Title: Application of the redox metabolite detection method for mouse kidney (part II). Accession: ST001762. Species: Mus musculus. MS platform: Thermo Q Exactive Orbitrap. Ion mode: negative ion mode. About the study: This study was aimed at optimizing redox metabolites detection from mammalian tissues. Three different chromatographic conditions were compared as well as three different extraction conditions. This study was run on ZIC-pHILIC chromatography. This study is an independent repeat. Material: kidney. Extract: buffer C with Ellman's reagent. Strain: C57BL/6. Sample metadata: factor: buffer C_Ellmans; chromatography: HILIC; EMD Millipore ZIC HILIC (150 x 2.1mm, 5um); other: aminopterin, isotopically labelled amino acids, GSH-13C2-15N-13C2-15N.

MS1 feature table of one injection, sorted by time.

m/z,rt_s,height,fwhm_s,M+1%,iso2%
432.279,108,2.2e5,11,24,-
337.311,108,7.3e4,4,-,-
421.227,108,8.2e5,7,23,-
410.001,108,6.4e5,8,15,-
850.566,108,3.5e5,19,-,-
326.188,108,2.9e5,10,-,-
432.221,108,2.0e5,8,42,-
462.232,108,1.8e5,4,-,-
890.560,108,1.8e5,19,-,-
132.929,108,1.4e5,31,-,-
330.243,108,1.2e5,4,-,-
367.359,108,9.3e4,7,-,-
671.467,108,7.6e4,10,-,-
441.973,108,7.2e4,4,-,-
339.200,109,5.0e5,9,-,-
764.528,110,8.7e5,20,61,-
309.280,110,8.2e5,10,22,-
788.527,110,6.3e5,17,53,-
878.596,110,5.0e5,16,59,-
331.264,110,4.8e5,12,-,-
297.153,110,4.1e5,11,-,-
772.532,110,4.0e5,20,-,-
325.275,110,3.5e5,7,26,-
255.245,110,2.0e5,6,-,-
736.495,110,2.0e5,15,-,-
456.185,110,2.0e5,6,-,-
397.227,110,1.5e5,7,-,-
357.280,110,1.3e5,10,-,-
410.238,110,1.2e5,9,-,-
441.253,110,1.1e5,4,-,-
418.169,110,1.0e5,4,-,-
337.205,110,1.0e5,6,-,-
295.264,110,9.0e4,6,-,-
483.273,110,8.4e4,6,-,-
644.599,110,7.6e4,3,-,-
241.144,110,7.5e4,7,-,-
386.237,110,7.4e4,6,-,-
429.374,110,7.2e4,6,-,-
536.505,111,3.9e5,16,-,-
309.174,111,3.7e5,10,-,-
353.201,111,2.9e5,8,-,-
434.237,111,1.4e5,10,-,-
738.511,111,9.3e5,19,45,-
299.259,111,7.2e5,12,27,-
846.591,111,4.3e5,19,-,-
394.006,111,3.2e5,10,-,-
895.595,111,3.0e5,9,-,-
892.575,111,2.6e5,13,58,-
362.237,111,2.4e5,10,-,-
323.259,111,2.3e5,4,-,-
96.287,111,2.0e5,14,-,-
96.286,111,1.9e5,13,-,-
297.280,111,1.8e5,9,-,-
355.264,111,1.8e5,4,-,-
94.733,111,1.8e5,12,-,-
395.986,111,1.8e5,10,-,-
864.544,111,1.6e5,6,-,-
333.153,111,1.4e5,6,-,-
388.253,111,1.3e5,6,-,-
371.066,111,8.8e4,4,-,-
307.264,112,7.5e5,10,34,-
267.233,112,3.3e5,10,-,-
332.268,112,2.0e5,8,-,-
410.012,112,1.7e5,5,-,-
241.217,112,9.3e5,12,-,-
870.591,112,5.3e5,19,51,-
821.578,112,4.0e5,44,-,-
271.228,112,3.2e5,10,-,-
876.580,112,2.9e5,9,-,-
824.549,112,2.8e5,19,56,-
838.567,112,2.3e5,6,-,-
325.218,112,2.1e5,11,-,-
223.028,112,2.0e5,8,-,-
438.991,112,1.9e5,12,-,-
851.568,112,1.8e5,10,-,-
474.690,112,1.5e5,9,-,-
416.154,112,1.4e5,6,-,-
344.153,112,1.1e5,7,-,-
306.252,114,7.4e5,9,-,-
251.201,114,5.7e5,6,-,-
285.271,114,5.1e5,12,-,-
251.129,114,2.9e5,7,-,-
266.151,114,2.5e5,10,-,-
840.545,114,2.4e5,17,-,-
313.078,114,2.1e5,10,-,-
311.295,114,2.1e5,9,-,-
285.222,114,1.9e5,7,-,-
509.288,114,1.8e5,6,-,-
507.273,114,1.7e5,12,-,-
295.228,114,1.3e5,7,-,-
555.274,115,4.6e5,10,41,-
332.006,115,3.5e5,10,-,-
273.186,115,1.7e5,7,-,-
391.025,115,9.1e5,8,14,-
794.560,115,8.0e5,53,-,-
454.968,115,7.9e5,10,19,-
844.574,115,7.2e5,19,45,-
291.003,115,6.7e5,10,-,-
275.008,115,5.9e5,8,21,-
767.547,115,5.4e5,20,-,-
